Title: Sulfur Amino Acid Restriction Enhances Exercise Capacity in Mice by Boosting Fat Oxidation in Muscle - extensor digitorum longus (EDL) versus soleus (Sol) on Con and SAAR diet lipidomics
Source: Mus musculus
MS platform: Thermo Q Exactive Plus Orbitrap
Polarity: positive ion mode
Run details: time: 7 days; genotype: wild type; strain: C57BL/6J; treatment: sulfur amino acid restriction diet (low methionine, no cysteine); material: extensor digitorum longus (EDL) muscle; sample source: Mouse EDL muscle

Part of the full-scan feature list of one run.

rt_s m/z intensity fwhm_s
976 742.719 2.9e6 13
976 655.484 2.8e6 10
976 614.572 2.7e6 8
977 967.881 5.4e6 14
983 612.557 4.8e7 10
983 617.512 4.4e6 10
983 339.289 3.2e6 14
984 577.520 4.6e6 13
984 694.635 2.7e6 11
986 837.682 3.5e6 11
987 815.701 4.4e7 13
990 828.693 2.1e7 10
990 810.682 4.0e6 10
990 642.546 2.4e6 11
991 850.674 6.3e6 11
991 646.614 3.2e6 10
994 725.397 4.0e7 11
994 638.573 1.3e7 13
994 686.573 1.2e7 8
996 593.599 5.1e6 11
998 662.573 1.9e7 10
998 652.552 3.5e6 13
1001 812.698 1.3e7 10
1001 834.680 4.8e6 10
1001 508.546 2.8e6 10
1003 844.679 3.5e6 13
1004 967.881 9.6e6 11
1005 688.588 2.5e6 10
1008 685.210 6.8e6 10
1008 678.568 3.6e6 11
1010 479.281 2.4e6 15
1012 664.589 2.7e6 10
1015 622.614 7.8e6 10
1015 604.604 2.9e6 10
1017 614.573 1.0e7 11
1019 648.630 1.6e7 10
1019 630.619 4.6e6 10
1019 579.536 3.6e6 10
1021 548.505 2.5e6 8
1022 704.583 2.9e6 10
1024 640.588 5.2e6 11
1026 876.730 3.9e6 14
1028 654.568 9.5e6 8
1033 753.429 3.9e7 13
1033 636.630 5.6e6 10
1039 680.583 1.3e7 13
1039 872.711 7.9e6 13
1039 902.745 6.3e6 14
1043 846.661 3.0e6 13
1046 706.598 7.5e6 10
1047 928.761 6.9e6 13
1050 878.745 8.6e6 13
1052 650.645 8.5e6 10
1052 632.634 2.7e6 10
1052 818.735 2.3e6 111
1054 679.432 5.2e7 10
1054 778.536 6.1e6 8
1054 752.521 5.3e6 8
1054 766.536 5.3e6 10
1054 724.489 3.3e6 10
1056 642.604 4.2e6 11
1056 607.567 2.9e6 10
1057 656.583 4.4e6 10
1059 904.761 1.7e7 14
1063 682.599 1.5e7 11
1066 930.777 1.6e7 13
1068 781.460 3.2e7 13
1068 744.593 1.1e7 10
1068 727.566 2.4e6 10
1070 708.614 1.1e7 11
1073 880.761 4.9e6 14
1073 814.671 4.6e6 10
1075 734.630 4.5e6 10
1078 906.777 1.5e7 13
1081 544.509 3.8e6 11
1084 932.792 1.6e7 13
1087 684.614 3.2e6 13
1091 710.629 7.8e6 10
1095 647.460 4.4e8 11
1095 699.548 4.2e6 10
1095 786.652 2.8e6 10
1096 736.645 6.0e6 11
1102 809.491 1.8e7 13
1103 762.661 4.3e6 13
1110 828.650 5.7e6 8
1110 788.677 4.9e6 11
1113 806.570 5.7e6 6
1114 572.540 2.5e6 13
1116 738.661 4.6e6 11
1117 812.656 2.9e8 10
1117 795.630 4.0e7 10
1117 882.734 2.1e7 10
1117 868.718 1.6e7 10
1117 894.733 1.4e7 10
1117 817.609 1.3e7 10
1117 840.686 1.1e7 10
1117 877.682 2.6e6 10
1121 764.677 1.5e7 11
1124 727.579 4.4e6 8
1126 814.687 3.0e6 18
